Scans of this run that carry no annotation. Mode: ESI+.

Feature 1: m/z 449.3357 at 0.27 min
MZ  rel. int.
59.0621  0.28
88.1111  0.03
171.1478  0.04
238.9489  0.01
283.0104  0.01
326.9215  0.03
388.9413  0.02
414.3116  0.02
449.3304  1.00

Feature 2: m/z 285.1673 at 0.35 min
MZ  rel. int.
134.9997  0.04
142.0842  0.06
155.0277  0.18
164.9611  0.04
201.1191  0.06
202.9649  0.05
203.0610  0.06
225.0499  0.04
229.0994  0.12
285.1644  1.00

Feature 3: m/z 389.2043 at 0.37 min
MZ  rel. int.
88.1125  1.00
104.9919  0.30
186.9959  0.29
225.0494  0.40
262.9792  0.41
268.9949  0.43
301.1390  0.59
344.9836  0.48
372.2364  0.26
372.3188  0.30

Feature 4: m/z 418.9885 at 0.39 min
MZ  rel. int.
104.9921  0.35
172.9790  0.14
173.0758  0.06
186.9938  0.78
254.9824  0.74
255.0688  0.30
268.9988  1.00
337.0822  0.11
337.1263  0.09
418.9920  0.87

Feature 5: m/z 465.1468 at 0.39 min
MZ  rel. int.
104.9925  0.06
186.9935  0.19
301.1405  1.00
465.1469  0.22

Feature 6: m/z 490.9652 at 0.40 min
MZ  rel. int.
171.0674  1.00
173.0652  0.30
213.0258  0.50
244.9511  0.45
268.9961  0.42
269.0457  0.40
301.1350  0.29
379.0143  0.74
381.0133  0.79
408.9515  0.40

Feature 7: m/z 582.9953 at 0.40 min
MZ  rel. int.
186.9923  0.15
254.9852  0.17
268.9973  0.31
314.9632  0.11
337.0833  0.14
418.9843  0.20
433.0026  0.23
478.9871  0.10
501.0045  0.16
582.9960  1.00

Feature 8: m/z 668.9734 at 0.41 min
MZ  rel. int.
186.9902  0.31
268.9940  1.00
391.1764  0.19
504.9979  0.17
518.9247  0.17
606.8772  0.19
608.9437  0.65
608.9907  0.21
625.0429  0.42
668.9727  0.52

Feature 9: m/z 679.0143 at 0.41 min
MZ  rel. int.
186.9936  0.11
268.9927  0.50
301.1415  0.09
401.1250  0.15
432.9961  0.51
514.9846  0.09
515.0035  0.28
515.0259  0.43
597.0288  0.16
679.0194  1.00

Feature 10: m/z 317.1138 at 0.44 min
MZ  rel. int.
59.0630  0.03
128.9521  0.02
256.9616  0.05
257.1018  0.03
257.1331  0.23
257.1579  0.03
299.1622  0.04
299.2612  0.02
300.2656  0.02
317.1136  1.00

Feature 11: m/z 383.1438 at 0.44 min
MZ  rel. int.
301.1408  1.00
383.1467  0.11

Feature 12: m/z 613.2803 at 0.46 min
MZ  rel. int.
227.1556  0.05
301.1294  0.06
301.1454  0.15
335.1248  1.00
335.2132  0.04
409.1575  0.13
613.2786  0.44

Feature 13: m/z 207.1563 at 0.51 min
MZ  rel. int.
59.0527  0.05
73.0670  0.25
105.0716  0.05
117.0909  0.05
123.0788  0.11
131.1047  0.26
165.1141  0.13
165.9580  0.04
189.1406  0.04
207.1530  1.00

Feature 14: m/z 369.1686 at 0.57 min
MZ  rel. int.
88.1126  0.18
89.1140  0.20
105.0693  1.00
164.9558  0.28
266.9787  0.63
301.1368  0.30
308.9607  0.26
327.0782  0.40
351.2210  0.41
352.2105  0.25

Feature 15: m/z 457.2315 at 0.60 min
MZ  rel. int.
69.0452  0.03
71.0624  0.34
180.9792  0.02
216.9507  0.02
327.1446  0.02
397.2875  0.02
423.2497  0.02
440.2616  0.05
440.2840  0.02
457.2310  1.00

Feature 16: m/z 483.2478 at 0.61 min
MZ  rel. int.
69.0466  0.21
97.0757  0.04
119.0854  0.08
135.0815  0.02
281.1356  0.02
415.2145  0.21
422.9547  0.02
483.2459  1.00

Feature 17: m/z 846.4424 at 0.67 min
MZ  rel. int.
119.0844  0.08
281.1381  0.05
415.2119  1.00
432.2375  0.55
846.4459  0.45

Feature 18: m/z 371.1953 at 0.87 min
MZ  rel. int.
59.0623  0.84
111.0446  0.04
129.0535  0.10
147.0668  0.05
166.9539  0.06
259.1895  0.06
268.2575  0.05
268.9726  0.15
354.1697  0.04
371.1958  1.00

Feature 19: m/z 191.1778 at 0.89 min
MZ  rel. int.
69.0718  0.22
91.0546  0.38
130.9753  0.17
133.1072  0.26
135.1169  1.00
147.0746  0.19
149.0201  0.30
149.1369  0.37
161.1134  0.22
172.9779  0.20

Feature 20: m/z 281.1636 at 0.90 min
MZ  rel. int.
149.0222  0.51
150.0257  0.76
151.0277  1.00
205.0866  0.04
206.0878  0.07
207.0898  0.20
281.1647  0.30

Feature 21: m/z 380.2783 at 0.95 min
MZ  rel. int.
102.1278  1.00
149.0210  0.04
195.1202  0.06
251.0477  0.19
251.0947  0.04
363.3052  0.13
380.2777  0.22

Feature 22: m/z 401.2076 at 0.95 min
MZ  rel. int.
59.0623  0.43
88.1134  0.14
89.1191  0.03
280.9288  0.03
296.9536  0.03
340.9677  0.04
340.9885  0.02
341.0894  0.11
383.1961  0.02
401.2101  1.00

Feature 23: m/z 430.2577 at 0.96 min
MZ  rel. int.
88.1120  0.99
311.2881  0.14
311.3019  0.12
333.2867  0.08
350.3251  0.05
395.3127  0.07
430.2620  1.00

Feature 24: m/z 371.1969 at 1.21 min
MZ  rel. int.
59.0624  0.82
111.0429  0.05
129.0533  0.10
259.1902  0.03
268.9760  0.15
371.1986  1.00

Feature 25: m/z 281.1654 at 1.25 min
MZ  rel. int.
149.0220  0.56
150.0251  0.86
151.0274  1.00
205.0850  0.04
206.0884  0.09
207.0901  0.21
281.1627  0.31

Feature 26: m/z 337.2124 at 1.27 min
MZ  rel. int.
59.0626  1.00
216.9497  0.05
279.0927  0.04
337.2127  0.55

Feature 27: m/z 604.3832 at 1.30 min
MZ  rel. int.
177.1248  0.14
207.0990  0.13
263.1613  0.27
326.2685  0.02
327.2945  0.07
475.2296  0.14
531.2941  0.09
569.2955  0.06
587.3865  0.02
604.3904  1.00

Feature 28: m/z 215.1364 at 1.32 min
MZ  rel. int.
69.9633  0.07
113.9501  1.00
131.0817  0.19
131.9629  0.14
154.9345  0.12
154.9767  0.82
173.0934  0.11
173.1269  0.43
174.0047  0.08
198.1249  0.11

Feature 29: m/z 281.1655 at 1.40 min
MZ  rel. int.
121.0279  0.04
149.0224  0.58
150.0254  0.85
151.0276  1.00
206.0882  0.07
207.0905  0.19
281.1646  0.26

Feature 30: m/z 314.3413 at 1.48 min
MZ  rel. int.
91.0543  0.13
92.0578  0.08
149.0223  0.16
150.0255  0.11
205.0848  0.03
206.0878  0.06
279.2304  0.03
297.1633  0.02
297.2420  0.04
314.3416  1.00

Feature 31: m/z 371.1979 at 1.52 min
MZ  rel. int.
59.0623  0.84
111.0449  0.03
129.0540  0.07
166.9511  0.04
268.9780  0.12
371.1965  1.00

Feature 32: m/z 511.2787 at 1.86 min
MZ  rel. int.
104.1071  0.18
105.1103  0.05
124.9993  0.05
184.0728  1.00
185.0758  0.29
328.2929  0.05
493.3484  0.52

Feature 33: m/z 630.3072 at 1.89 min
MZ  rel. int.
203.0098  0.03
262.0825  0.04
467.3716  0.06
473.2563  0.10
527.2084  0.28
532.3348  0.39
570.2880  0.03
595.4174  0.04
613.4331  0.04
630.3046  1.00

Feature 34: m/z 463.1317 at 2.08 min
MZ  rel. int.
207.0315  0.36
223.0626  0.63
266.9935  0.11
281.0501  1.00
297.0812  0.45
301.1424  0.12
355.0692  0.32
371.0976  0.32
445.1197  0.14
463.1330  0.34

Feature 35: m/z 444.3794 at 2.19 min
MZ  rel. int.
59.0620  0.37
88.1118  0.04
102.1234  0.02
102.1299  0.02
185.1152  0.07
324.2274  0.03
409.3424  0.02
427.2445  0.04
427.3721  0.04
444.3805  1.00

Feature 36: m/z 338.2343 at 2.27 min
MZ  rel. int.
59.0621  1.00
60.0650  0.21
60.0815  0.19
149.0234  0.06
279.1629  0.06

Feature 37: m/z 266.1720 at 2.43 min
MZ  rel. int.
140.0801  0.04
149.0176  0.03
149.0275  0.04
150.0296  0.22
164.9529  0.03
183.1093  0.05
206.0995  0.04
231.1294  0.08
231.1542  0.05
266.1713  1.00

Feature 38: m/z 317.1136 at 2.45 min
MZ  rel. int.
98.9764  0.06
196.9175  0.03
214.9487  0.04
215.9510  0.03
256.9624  0.50
257.2561  0.03
257.2778  0.03
282.2472  0.05
298.8970  0.03
317.1160  1.00

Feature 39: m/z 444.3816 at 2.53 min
MZ  rel. int.
59.0625  0.30
102.1264  0.03
185.1164  0.03
301.1488  0.02
337.1718  0.04
409.2331  0.03
427.2583  0.03
427.3678  0.02
427.3870  0.04
444.3797  1.00

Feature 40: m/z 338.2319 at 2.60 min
MZ  rel. int.
59.0624  1.00
60.0640  0.19
60.0829  0.21
149.0223  0.06
279.1549  0.07

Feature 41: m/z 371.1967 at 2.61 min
MZ  rel. int.
59.0626  0.94
88.1139  0.05
129.0544  0.08
166.9485  0.05
268.9736  0.18
354.3325  0.05
354.3421  0.04
371.1977  1.00

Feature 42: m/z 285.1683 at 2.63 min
MZ  rel. int.
59.0616  0.03
142.0837  0.08
155.0283  0.17
165.0030  0.12
173.0398  0.05
181.0149  0.07
184.0907  0.02
201.1238  0.04
229.1021  0.06
285.1672  1.00

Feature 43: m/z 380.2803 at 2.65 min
MZ  rel. int.
102.1274  1.00
149.0204  0.05
195.1202  0.04
251.0450  0.15
380.2813  0.23

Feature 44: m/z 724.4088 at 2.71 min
MZ  rel. int.
88.1122  0.12
724.4110  1.00

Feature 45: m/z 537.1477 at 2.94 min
MZ  rel. int.
73.0468  0.11
223.0589  0.24
266.9985  0.34
281.0495  0.46
355.0668  0.54
371.1025  1.00
372.9524  0.11
475.3121  0.18
496.2989  0.52
537.1433  0.35

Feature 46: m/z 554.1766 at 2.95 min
MZ  rel. int.
207.0309  0.08
223.0633  0.22
266.9992  0.16
281.0518  0.20
297.0829  0.05
355.0697  0.63
371.1013  1.00
519.1437  0.05
537.1467  0.10
554.1765  0.31

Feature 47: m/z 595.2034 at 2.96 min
MZ  rel. int.
59.0624  0.20
256.9648  0.02
301.1460  0.03
317.1129  0.13
317.2106  0.03
490.9268  0.02
491.2925  0.02
532.9183  0.02
535.3409  0.03
595.2036  1.00

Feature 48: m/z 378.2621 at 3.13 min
MZ  rel. int.
83.0875  0.11
100.1129  1.00
151.0957  0.13
256.9714  0.11
343.1829  0.13
343.2451  0.11
361.2181  0.12
361.3067  0.10
361.3306  0.14
378.2647  0.74

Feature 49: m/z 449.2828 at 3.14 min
MZ  rel. int.
59.0620  0.46
104.9919  0.10
171.1499  0.04
315.2251  0.08
367.2823  1.00
389.2623  0.24
449.2842  0.45

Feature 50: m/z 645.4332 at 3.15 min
MZ  rel. int.
301.1411  1.00
367.2809  0.13
645.4312  0.29

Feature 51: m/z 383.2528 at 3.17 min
MZ  rel. int.
301.1393  1.00
309.2037  0.16
309.2169  0.08
323.2273  0.05
383.2542  0.80

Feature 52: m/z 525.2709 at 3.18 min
MZ  rel. int.
213.0048  0.06
391.2122  0.19
465.2489  1.00
525.2698  0.45

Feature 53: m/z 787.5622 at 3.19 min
MZ  rel. int.
309.2092  0.19
383.2472  0.08
401.2553  0.05
443.2672  0.79
635.4945  0.07
653.5005  0.07
727.5399  0.34
787.5585  1.00

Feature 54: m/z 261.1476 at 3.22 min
MZ  rel. int.
98.9748  1.00
99.9773  0.20
139.9997  0.19
141.0070  0.18
158.9955  0.21
159.0318  0.17
159.9989  0.14
160.0360  0.14
201.0627  0.12
244.1730  0.12

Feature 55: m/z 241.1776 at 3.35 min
MZ  rel. int.
98.9755  1.00
139.9992  0.44
150.0265  0.04
158.9958  0.07
159.0310  0.16
180.9774  0.45
181.0249  0.06
200.0324  0.08
200.0549  0.16
224.1251  0.04

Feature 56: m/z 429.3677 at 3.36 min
MZ  rel. int.
59.0625  0.64
429.3720  1.00

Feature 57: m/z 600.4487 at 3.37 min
MZ  rel. int.
133.0856  0.04
210.1042  0.02
327.1831  0.08
371.2129  0.02
411.3100  0.02
415.2527  0.14
425.3254  0.14
453.3603  0.19
583.4396  0.02
600.4561  1.00

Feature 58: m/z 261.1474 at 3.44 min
MZ  rel. int.
98.9748  1.00
99.9775  0.33
140.0011  0.28
141.0033  0.20
158.9976  0.13
159.0325  0.26
159.9969  0.19
160.0350  0.17
220.0949  0.08
226.1530  0.09

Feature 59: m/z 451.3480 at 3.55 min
MZ  rel. int.
59.0622  0.27
60.0647  0.06
60.0818  0.03
88.1142  0.02
173.0775  0.04
391.0941  0.01
391.3208  0.02
392.2900  0.02
434.3401  0.01
451.3455  1.00

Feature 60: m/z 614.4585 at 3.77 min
MZ  rel. int.
327.1783  0.06
335.1249  0.10
336.1290  0.10
341.1954  0.07
355.2136  0.03
425.3251  0.08
439.3405  0.13
467.3748  0.21
489.0526  0.03
614.4636  1.00

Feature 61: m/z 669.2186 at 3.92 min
MZ  rel. int.
59.0624  0.13
279.0915  0.02
413.2667  0.02
414.2732  0.01
652.4836  0.02
669.2219  1.00

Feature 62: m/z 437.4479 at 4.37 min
MZ  rel. int.
88.1124  0.25
149.0230  0.19
150.0257  0.08
217.0527  0.17
261.0425  0.33
350.3408  0.07
377.1250  1.00
392.2895  0.30
396.2827  0.06
437.4433  0.33

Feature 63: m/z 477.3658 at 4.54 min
MZ  rel. int.
59.0627  0.22
86.0734  0.01
88.1126  0.01
301.1407  0.02
417.2886  0.01
436.3132  0.03
442.3210  0.02
460.2758  0.02
460.3034  0.02
477.3683  1.00

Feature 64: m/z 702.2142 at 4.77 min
MZ  rel. int.
223.0630  0.11
266.9975  0.10
281.0504  0.14
341.0178  0.23
355.0705  0.51
371.1017  0.53
429.0894  0.39
445.1205  0.40
667.1776  0.13
702.2147  1.00

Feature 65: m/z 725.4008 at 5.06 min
MZ  rel. int.
335.1246  1.00
413.2656  0.57
540.0705  0.05
690.4799  0.04
708.5337  0.07
725.4045  0.60

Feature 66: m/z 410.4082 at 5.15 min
MZ  rel. int.
59.0627  0.36
132.1377  0.27
149.0219  0.57
150.0256  0.47
151.0269  0.29
167.0302  0.07
280.1597  0.07
393.2903  1.00
393.3452  0.08
410.4081  0.93

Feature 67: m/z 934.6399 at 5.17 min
MZ  rel. int.
471.2372  0.05
527.3009  0.08
581.2396  0.05
637.3024  0.08
675.3566  0.04
693.3625  0.11
731.4145  0.08
749.4230  0.21
805.4897  0.07
934.6415  1.00

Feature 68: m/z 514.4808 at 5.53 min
MZ  rel. int.
88.1127  0.97
113.0602  0.35
125.0234  0.14
171.0274  0.16
247.1310  0.32
413.2576  0.28
441.3314  0.17
479.3662  0.62
497.3865  0.76
514.4864  1.00

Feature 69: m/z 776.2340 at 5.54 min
MZ  rel. int.
266.9984  0.07
281.0501  0.18
341.0174  0.16
355.0699  0.39
371.1010  0.41
429.0884  0.23
445.1189  0.25
503.1080  0.16
741.1924  0.18
776.2318  1.00

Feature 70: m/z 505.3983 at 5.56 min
MZ  rel. int.
59.0623  0.12
115.0872  0.02
149.0279  0.02
263.2055  0.01
447.4044  0.02
470.3684  0.02
487.2140  0.03
503.8038  0.01
505.3927  1.00

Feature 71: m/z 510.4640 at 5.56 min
MZ  rel. int.
59.0630  0.15
119.0243  0.01
182.1155  0.01
195.0957  0.01
302.1510  0.01
452.4054  0.01
469.3205  0.07
492.4369  0.01
493.4016  0.03
510.4615  1.00

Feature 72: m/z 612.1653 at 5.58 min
MZ  rel. int.
207.0278  0.10
223.0558  0.13
223.0643  0.14
281.0493  0.50
297.0817  0.37
355.0701  0.67
371.0940  0.12
595.1377  0.21
595.4412  0.11
612.1639  1.00

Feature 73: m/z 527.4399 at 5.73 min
MZ  rel. int.
59.0617  0.19
249.1508  0.01
450.3522  0.01
467.1889  0.01
492.4316  0.01
509.3945  0.01
509.4195  0.01
510.3664  0.01
510.4062  0.01
527.4399  1.00

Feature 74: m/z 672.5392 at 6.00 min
MZ  rel. int.
357.0660  0.03
394.3026  0.04
399.2741  0.05
413.2878  0.10
427.3104  0.07
441.3160  0.06
509.4583  0.49
523.4731  0.05
637.4862  0.04
672.5380  1.00

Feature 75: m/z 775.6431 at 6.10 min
MZ  rel. int.
184.0726  0.22
717.5908  1.00
775.6446  0.16

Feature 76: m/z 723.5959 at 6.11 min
MZ  rel. int.
510.5240  0.02
540.5284  0.15
664.5240  0.28
723.5983  1.00

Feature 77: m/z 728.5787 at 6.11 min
MZ  rel. int.
184.0725  0.25
556.5076  0.18
680.4980  0.33
717.5883  1.00
718.5944  0.14
728.5720  0.26

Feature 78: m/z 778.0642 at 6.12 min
MZ  rel. int.
184.0723  0.22
680.4861  0.15
681.5066  0.15
719.5955  1.00
720.6044  0.89
739.5807  0.33
740.5807  0.24
747.5513  0.22
748.0510  0.21
778.0730  0.53

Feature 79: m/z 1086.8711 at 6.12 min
MZ  rel. int.
184.0711  0.21
556.5341  0.05
557.4968  0.05
680.5107  0.17
717.5890  1.00
718.5891  0.18
718.6118  0.07
739.5720  0.79
740.5823  0.20
1086.8727  0.54

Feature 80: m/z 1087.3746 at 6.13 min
MZ  rel. int.
184.0710  0.12
556.5089  0.05
680.4954  0.13
681.5186  0.06
717.5886  1.00
718.5943  0.49
739.5734  0.75
740.5778  0.39
1087.3802  0.75

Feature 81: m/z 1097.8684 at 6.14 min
MZ  rel. int.
680.4984  0.14
739.5688  1.00
740.5775  0.21
1097.8660  0.45

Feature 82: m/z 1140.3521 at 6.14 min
MZ  rel. int.
556.5110  0.10
680.4927  0.15
680.5250  0.07
739.5719  1.00
740.5752  0.34
1140.3588  0.72

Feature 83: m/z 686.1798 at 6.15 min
MZ  rel. int.
149.0228  0.34
205.0838  0.10
223.0622  0.11
279.1587  0.39
281.0491  0.20
355.0706  0.51
371.0999  0.30
391.2857  1.00
429.0891  0.13
686.1830  0.97

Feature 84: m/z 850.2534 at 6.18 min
MZ  rel. int.
266.9990  0.06
281.0508  0.12
341.0180  0.13
355.0703  0.48
371.1019  0.37
429.0891  0.20
445.1212  0.24
503.1078  0.07
815.2142  0.21
850.2531  1.00

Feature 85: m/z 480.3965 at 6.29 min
MZ  rel. int.
88.1124  0.42
89.1162  0.18
90.1192  0.02
167.9938  0.09
210.1088  0.03
414.2689  0.02
462.2477  0.04
462.3938  0.03
463.3912  0.08
480.3973  1.00

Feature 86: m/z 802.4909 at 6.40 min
MZ  rel. int.
445.2010  0.18
532.2360  0.16
715.4545  0.44
802.4965  1.00

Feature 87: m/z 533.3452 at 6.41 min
MZ  rel. int.
59.0603  0.07
143.1499  0.05
149.0279  0.02
179.8899  0.04
231.0095  0.09
533.3506  1.00

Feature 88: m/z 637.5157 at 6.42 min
MZ  rel. int.
59.0627  0.11
225.1029  0.01
350.1970  0.02
577.3613  0.01
579.5305  0.01
620.3773  0.01
620.4777  0.03
620.5016  0.07
635.4816  0.01
637.5119  1.00

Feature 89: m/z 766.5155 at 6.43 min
MZ  rel. int.
184.0724  0.04
292.2263  0.04
579.5333  0.15
580.5363  0.21
581.5399  1.00

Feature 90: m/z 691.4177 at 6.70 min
MZ  rel. int.
301.1404  0.30
413.2663  1.00
691.4196  0.34

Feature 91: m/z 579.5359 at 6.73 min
MZ  rel. int.
301.1401  1.00
579.5336  0.54

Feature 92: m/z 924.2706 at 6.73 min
MZ  rel. int.
281.0510  0.09
341.0177  0.12
355.0704  0.34
371.1015  0.35
429.0893  0.31
445.1206  0.23
503.1079  0.05
519.1405  0.05
889.2344  0.22
924.2711  1.00

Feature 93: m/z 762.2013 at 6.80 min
MZ  rel. int.
281.0490  0.06
355.0700  0.17
356.0686  0.09
357.0671  0.17
371.1005  0.18
372.1051  0.11
373.0981  0.18
429.0912  0.04
431.0873  0.05
762.2009  1.00

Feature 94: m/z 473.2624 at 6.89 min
MZ  rel. int.
59.0624  0.13
88.1108  0.05
301.1466  0.10
413.2673  1.00
415.2818  0.06
455.2745  0.05
456.3307  0.04
456.4146  0.05
473.2673  0.89

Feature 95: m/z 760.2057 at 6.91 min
MZ  rel. int.
184.0695  0.04
223.0621  0.07
267.0000  0.04
281.0485  0.10
341.0122  0.05
355.0711  0.20
371.1005  0.25
429.0967  0.10
700.4981  0.04
760.2013  1.00

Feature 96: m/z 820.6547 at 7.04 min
MZ  rel. int.
184.0726  0.11
762.6010  1.00
820.6559  0.19

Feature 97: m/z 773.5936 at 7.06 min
MZ  rel. int.
184.0723  0.11
601.5236  0.06
725.5251  0.07
762.5986  1.00
763.5732  0.07
763.6151  0.10
773.5988  0.22

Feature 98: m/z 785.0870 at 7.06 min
MZ  rel. int.
146.9794  0.13
579.5254  0.07
579.5529  0.05
580.5377  0.21
601.5125  0.27
602.5203  0.51
725.5066  0.36
726.5152  1.00
783.0899  0.04
785.0771  0.09

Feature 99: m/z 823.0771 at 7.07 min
MZ  rel. int.
185.0776  0.18
575.5276  0.15
764.5693  0.23
764.6036  1.00
764.6368  0.14
765.5961  0.11
765.6171  0.50
785.5741  0.14
785.5900  0.14
823.0740  0.53

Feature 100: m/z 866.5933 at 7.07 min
MZ  rel. int.
579.5369  0.04
725.5056  0.11
784.5832  0.70
866.5923  1.00

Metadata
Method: QTOF positive mode
Material: lipid standards
Run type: standard
Dataset: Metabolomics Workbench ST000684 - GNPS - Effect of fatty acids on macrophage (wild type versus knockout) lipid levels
